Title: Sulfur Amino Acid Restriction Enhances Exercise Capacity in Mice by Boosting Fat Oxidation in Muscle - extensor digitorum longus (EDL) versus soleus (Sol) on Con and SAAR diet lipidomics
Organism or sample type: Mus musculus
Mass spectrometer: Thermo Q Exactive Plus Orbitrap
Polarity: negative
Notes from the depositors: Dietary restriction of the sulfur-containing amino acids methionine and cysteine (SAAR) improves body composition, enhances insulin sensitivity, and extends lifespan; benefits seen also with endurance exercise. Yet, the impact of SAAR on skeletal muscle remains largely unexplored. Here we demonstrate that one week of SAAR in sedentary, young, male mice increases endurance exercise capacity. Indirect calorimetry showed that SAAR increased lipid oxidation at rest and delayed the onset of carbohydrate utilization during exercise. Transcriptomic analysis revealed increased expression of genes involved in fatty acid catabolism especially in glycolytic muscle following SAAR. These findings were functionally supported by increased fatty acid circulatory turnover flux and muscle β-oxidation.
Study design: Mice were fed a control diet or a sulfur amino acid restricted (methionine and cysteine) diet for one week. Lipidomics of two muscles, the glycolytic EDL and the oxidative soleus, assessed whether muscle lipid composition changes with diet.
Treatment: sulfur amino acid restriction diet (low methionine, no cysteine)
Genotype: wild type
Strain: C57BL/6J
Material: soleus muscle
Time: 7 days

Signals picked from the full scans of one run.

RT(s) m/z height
702 219.845 4.0e5
702 734.311 2.3e5
702 337.312 1.5e5
702 806.608 7.0e4
704 345.280 6.0e5
704 595.531 1.4e5
708 709.010 1.8e5
710 915.548 2.6e5
712 518.243 4.6e5
712 439.215 1.8e5
712 537.251 1.0e5
712 495.217 7.9e4
714 385.169 2.1e5
714 771.519 1.5e5
715 383.317 2.6e5
715 201.802 2.1e5
715 819.519 1.7e5
715 417.321 1.5e5
715 353.306 9.8e4
715 407.314 9.3e4
718 739.519 6.0e5
718 592.262 2.4e5
718 467.104 2.1e5
718 750.305 1.9e5
718 402.337 1.8e5
718 991.577 1.6e5
718 664.965 1.3e5
719 450.096 4.3e5
719 513.343 3.9e5
719 734.310 3.6e5
719 323.295 2.1e5
721 416.317 5.2e5
721 457.143 5.1e5
721 931.593 4.9e5
721 762.634 4.1e5
721 685.395 4.0e5
721 490.147 4.0e5
721 367.241 3.9e5
721 242.176 3.4e5
721 245.102 1.8e5
